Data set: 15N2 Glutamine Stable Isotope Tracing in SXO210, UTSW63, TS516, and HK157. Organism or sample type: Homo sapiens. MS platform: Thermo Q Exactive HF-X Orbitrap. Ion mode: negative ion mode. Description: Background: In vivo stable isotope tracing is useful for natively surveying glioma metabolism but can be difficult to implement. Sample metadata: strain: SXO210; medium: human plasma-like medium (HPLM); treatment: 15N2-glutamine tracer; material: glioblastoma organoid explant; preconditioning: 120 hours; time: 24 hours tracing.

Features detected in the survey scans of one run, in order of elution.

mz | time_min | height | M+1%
313.053 | 12.99 | 7.5e4 | -
127.001 | 12.99 | 6.6e4 | -
233.155 | 12.99 | 6.2e4 | -
96.977 | 12.99 | 6.1e4 | -
386.009 | 12.99 | 5.7e4 | -
136.040 | 12.99 | 5.6e4 | -
172.061 | 12.99 | 5.2e4 | -
432.900 | 12.99 | 4.9e4 | -
110.025 | 13.01 | 5.9e5 | -
214.981 | 13.01 | 4.4e5 | -
77.040 | 13.01 | 2.2e5 | -
358.019 | 13.01 | 2.1e5 | -
364.027 | 13.01 | 1.9e5 | -
132.982 | 13.01 | 1.9e5 | -
142.996 | 13.01 | 1.9e5 | -
284.268 | 13.01 | 1.8e5 | -
201.026 | 13.01 | 1.4e5 | -
99.009 | 13.01 | 9.7e4 | -
116.072 | 13.01 | 7.7e4 | -
300.490 | 13.01 | 7.2e4 | -
114.056 | 13.01 | 6.3e4 | -
146.046 | 13.01 | 6.3e4 | -
297.244 | 13.01 | 5.1e4 | -
143.916 | 13.01 | 4.8e4 | -
94.993 | 13.03 | 4.7e5 | -
339.200 | 13.03 | 1.6e5 | -
122.022 | 13.03 | 1.6e5 | -
196.062 | 13.03 | 1.5e5 | -
111.009 | 13.03 | 1.4e5 | -
353.028 | 13.03 | 1.0e5 | -
351.013 | 13.03 | 9.3e4 | -
297.153 | 13.03 | 8.0e4 | -
257.925 | 13.03 | 6.9e4 | -
335.903 | 13.03 | 6.6e4 | -
408.892 | 13.03 | 6.2e4 | -
323.038 | 13.03 | 6.2e4 | -
174.962 | 13.03 | 5.0e4 | -
440.009 | 13.03 | 4.8e4 | -
156.001 | 13.05 | 2.6e5 | -
129.019 | 13.07 | 1.2e5 | -
